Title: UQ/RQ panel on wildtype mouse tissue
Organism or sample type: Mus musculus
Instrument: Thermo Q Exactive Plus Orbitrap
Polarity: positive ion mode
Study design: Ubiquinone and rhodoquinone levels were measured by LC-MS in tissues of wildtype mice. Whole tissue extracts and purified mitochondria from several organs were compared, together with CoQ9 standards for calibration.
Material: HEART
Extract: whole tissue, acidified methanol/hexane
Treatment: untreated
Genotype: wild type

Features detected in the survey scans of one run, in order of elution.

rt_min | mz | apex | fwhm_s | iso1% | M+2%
10.67 | 878.571 | 1.4e4 | 10 | - | -
10.67 | 838.547 | 2.5e4 | 1 | - | -
10.67 | 911.552 | 1.9e4 | 2 | - | -
10.68 | 811.605 | 3.0e4 | 2 | - | -
10.68 | 708.504 | 2.1e4 | 44 | - | -
10.68 | 801.689 | 1.9e4 | 9 | - | -
10.69 | 844.698 | 2.4e4 | 4 | - | -
10.69 | 630.549 | 1.8e4 | 35 | - | -
10.69 | 878.566 | 1.1e4 | 1 | - | -
10.69 | 892.657 | 1.2e4 | 5 | - | -
10.70 | 848.459 | 2.0e4 | 15 | - | -
10.70 | 834.509 | 1.7e4 | 6 | - | -
10.70 | 828.480 | 1.5e4 | 3 | - | -
10.70 | 856.512 | 1.2e4 | 4 | - | -
10.70 | 860.525 | 1.1e4 | 2 | - | -
10.70 | 736.570 | 1.4e4 | 26 | - | -
10.71 | 746.573 | 1.6e4 | 22 | - | -
10.71 | 861.541 | 1.4e4 | 16 | - | -
10.71 | 817.554 | 2.2e4 | 10 | - | -
10.72 | 832.487 | 1.6e4 | 9 | - | -
10.72 | 802.679 | 1.3e4 | 7 | - | -
10.72 | 752.535 | 1.8e4 | 24 | - | -
10.73 | 802.444 | 2.4e4 | 21 | - | -
10.73 | 817.710 | 1.7e4 | 2 | - | -
10.74 | 797.529 | 1.6e4 | 9 | - | -
10.74 | 890.614 | 1.5e4 | 9 | - | -
10.74 | 801.696 | 1.6e4 | 1 | - | -
10.75 | 886.560 | 1.9e4 | 12 | - | -
10.75 | 860.522 | 1.3e4 | 12 | - | -
10.75 | 600.502 | 1.3e4 | 16 | - | -
10.75 | 709.504 | 1.2e4 | 5 | - | -
10.76 | 801.682 | 1.5e4 | 1 | - | -
10.76 | 803.455 | 1.4e4 | 21 | - | -
10.76 | 748.806 | 1.4e4 | 29 | - | -
10.77 | 817.698 | 1.2e4 | 2 | - | -
10.77 | 703.562 | 1.7e4 | 8 | - | -
10.77 | 846.619 | 1.3e4 | 2 | 56 | -
10.78 | 834.504 | 1.4e4 | 1 | - | -
10.80 | 858.512 | 1.3e4 | 22 | - | -
10.80 | 856.507 | 1.2e4 | 2 | - | -
10.80 | 608.512 | 1.8e4 | 31 | - | -
10.81 | 834.491 | 1.7e4 | 1 | - | -
10.81 | 844.671 | 1.8e4 | 3 | 69 | -
10.81 | 746.574 | 1.4e4 | 14 | - | -
10.81 | 806.570 | 1.3e4 | 11 | - | -
10.81 | 911.557 | 2.1e4 | 34 | 46 | -
10.81 | 794.558 | 1.3e4 | 9 | - | -
10.81 | 861.541 | 1.2e4 | 5 | - | -
10.82 | 863.566 | 1.9e4 | 9 | - | -
10.82 | 834.506 | 1.4e4 | 1 | - | -
10.83 | 752.537 | 1.9e4 | 6 | - | -
10.83 | 817.711 | 1.5e4 | 2 | - | -
10.84 | 886.542 | 1.5e4 | 1 | - | -
10.85 | 846.626 | 1.3e4 | 8 | - | -
10.85 | 878.572 | 1.3e4 | 5 | - | -
10.85 | 886.557 | 1.8e4 | 4 | - | -
10.86 | 758.223 | 1.7e4 | 76 | - | -
10.86 | 835.524 | 1.2e4 | 2 | - | -
10.86 | 675.499 | 1.5e4 | 2 | - | -
10.89 | 817.559 | 2.2e4 | 10 | - | -
10.89 | 859.534 | 1.7e4 | 6 | - | -
10.89 | 903.589 | 1.3e4 | 2 | - | -
10.89 | 861.543 | 1.4e4 | 2 | - | -
10.90 | 892.653 | 1.2e4 | 3 | - | -
10.90 | 834.503 | 1.4e4 | 5 | - | -
10.90 | 861.536 | 1.2e4 | 2 | - | -
10.92 | 903.574 | 1.5e4 | 11 | - | -
10.92 | 844.673 | 2.0e4 | 2 | - | -
10.92 | 806.445 | 1.8e4 | 3 | - | -
10.92 | 703.564 | 1.5e4 | 8 | - | -
10.93 | 907.600 | 1.4e4 | 1 | - | -
10.94 | 886.557 | 1.9e4 | 4 | - | -
10.94 | 890.607 | 1.2e4 | 3 | - | -
10.95 | 845.686 | 1.3e4 | 2 | - | -
10.97 | 834.486 | 1.2e4 | 2 | - | -
10.97 | 880.597 | 1.8e4 | 1 | - | -
10.97 | 846.463 | 3.2e4 | 8 | 75 | 94
10.97 | 807.446 | 1.5e4 | 5 | - | -
10.98 | 832.475 | 2.6e4 | 31 | - | -
10.98 | 823.454 | 1.3e4 | 8 | - | -
10.98 | 866.450 | 1.3e4 | 12 | - | -
10.98 | 834.492 | 1.2e4 | 3 | - | -
10.98 | 859.526 | 1.1e4 | 2 | - | -
10.98 | 945.484 | 3.0e4 | 8 | - | -
10.98 | 849.464 | 1.3e4 | 17 | - | -
10.98 | 820.447 | 2.0e4 | 8 | - | -
10.98 | 886.548 | 1.6e4 | 5 | - | -
10.99 | 858.507 | 1.1e4 | 5 | - | -
10.99 | 830.464 | 2.4e4 | 9 | - | -
10.99 | 859.534 | 1.6e4 | 2 | - | -
10.99 | 822.448 | 2.1e4 | 8 | - | -
11.00 | 831.466 | 1.8e4 | 6 | - | -
11.00 | 844.670 | 1.8e4 | 1 | - | -
11.00 | 946.489 | 1.5e4 | 7 | - | -
11.00 | 807.445 | 1.4e4 | 3 | 52 | -
11.00 | 850.472 | 1.2e4 | 6 | - | -
11.01 | 801.678 | 1.6e4 | 2 | - | -
11.01 | 858.517 | 1.3e4 | 1 | - | -
11.01 | 821.447 | 1.2e4 | 8 | - | -
11.01 | 844.693 | 2.0e4 | 4 | - | -
11.02 | 880.612 | 1.7e4 | 7 | - | -
11.02 | 817.699 | 1.5e4 | 12 | - | -
11.04 | 665.462 | 1.3e4 | 21 | - | -
11.04 | 746.571 | 1.2e4 | 4 | - | -
11.04 | 801.689 | 1.4e4 | 1 | - | -
11.05 | 886.557 | 1.8e4 | 4 | - | -
11.06 | 801.679 | 2.0e4 | 1 | - | -
11.07 | 847.466 | 1.2e4 | 3 | - | -
11.08 | 890.601 | 1.2e4 | 7 | - | -
11.08 | 801.691 | 1.7e4 | 2 | - | -
11.08 | 833.485 | 1.4e4 | 17 | - | -
11.08 | 858.506 | 2.0e4 | 27 | - | -
11.09 | 804.457 | 1.2e4 | 1 | - | -
11.09 | 804.447 | 1.3e4 | 4 | - | -
11.10 | 802.446 | 1.9e4 | 6 | - | -
11.10 | 828.475 | 1.5e4 | 2 | - | -
11.10 | 801.680 | 1.4e4 | 2 | - | -
11.10 | 886.545 | 1.3e4 | 1 | - | -
11.11 | 752.540 | 2.1e4 | 5 | - | -
11.11 | 848.460 | 1.9e4 | 11 | 57 | -
11.11 | 828.486 | 1.8e4 | 3 | 61 | -
11.11 | 907.592 | 1.1e4 | 3 | - | -
11.11 | 834.506 | 1.4e4 | 2 | - | -
11.11 | 861.540 | 1.2e4 | 5 | - | -
11.12 | 845.679 | 1.4e4 | 11 | - | -
11.13 | 850.484 | 1.3e4 | 15 | - | -
11.13 | 787.492 | 1.3e4 | 20 | - | -
11.13 | 890.612 | 1.2e4 | 1 | - | -
11.14 | 802.440 | 1.8e4 | 2 | - | -
11.14 | 703.580 | 1.5e4 | 1 | - | -
11.15 | 878.572 | 1.2e4 | 6 | - | -
11.17 | 802.441 | 2.1e4 | 8 | - | -
11.17 | 709.509 | 1.3e4 | 5 | - | -
11.18 | 903.575 | 1.4e4 | 10 | - | -
11.18 | 828.473 | 1.8e4 | 3 | - | -
11.18 | 834.506 | 1.4e4 | 6 | - | -
11.19 | 890.605 | 1.5e4 | 6 | - | -
11.20 | 817.698 | 1.5e4 | 18 | - | -
11.20 | 864.580 | 1.2e4 | 5 | - | -
11.21 | 703.568 | 1.5e4 | 9 | 35 | -
11.21 | 828.484 | 1.5e4 | 1 | - | -
11.22 | 802.680 | 1.2e4 | 15 | - | -
11.22 | 931.528 | 1.3e4 | 7 | - | -
11.23 | 886.552 | 2.0e4 | 16 | - | -
11.24 | 801.686 | 1.9e4 | 9 | - | -
11.25 | 772.517 | 2.0e4 | 3 | - | -
11.27 | 803.455 | 1.4e4 | 21 | - | -
11.27 | 828.485 | 1.6e4 | 1 | - | -
11.28 | 856.512 | 1.1e4 | 13 | - | -
11.28 | 703.564 | 1.3e4 | 6 | 39 | -
11.29 | 859.521 | 1.7e4 | 1 | - | -
11.29 | 834.508 | 1.2e4 | 2 | - | -
11.30 | 802.442 | 1.8e4 | 3 | - | -
11.30 | 833.495 | 1.2e4 | 1 | - | -
11.30 | 801.691 | 1.7e4 | 7 | - | -
11.30 | 817.713 | 1.6e4 | 2 | - | -
11.31 | 816.549 | 2.4e4 | 1 | - | -
11.31 | 890.601 | 1.2e4 | 4 | - | -
11.31 | 848.461 | 1.7e4 | 11 | - | -
11.32 | 828.477 | 1.6e4 | 8 | - | -
11.32 | 828.484 | 1.2e4 | 2 | - | -
11.32 | 834.507 | 1.3e4 | 7 | 80 | -
11.34 | 876.552 | 1.5e4 | 2 | - | -
11.35 | 802.452 | 1.1e4 | 2 | - | -
11.36 | 802.443 | 1.6e4 | 2 | - | -
11.36 | 845.678 | 1.2e4 | 15 | - | -
11.37 | 890.598 | 1.2e4 | 2 | - | -
11.39 | 907.598 | 1.2e4 | 1 | - | -
11.40 | 817.696 | 1.5e4 | 9 | - | -
11.40 | 876.555 | 1.3e4 | 4 | - | -
11.42 | 801.686 | 1.7e4 | 6 | - | -
11.43 | 819.597 | 1.6e4 | 9 | - | -
11.44 | 744.553 | 2.5e4 | 23 | - | -
11.45 | 886.559 | 1.4e4 | 1 | - | -
11.45 | 876.550 | 1.2e4 | 4 | - | -
11.46 | 832.480 | 1.6e4 | 2 | - | -
11.48 | 801.681 | 1.7e4 | 1 | - | -
11.48 | 850.480 | 1.1e4 | 12 | - | -
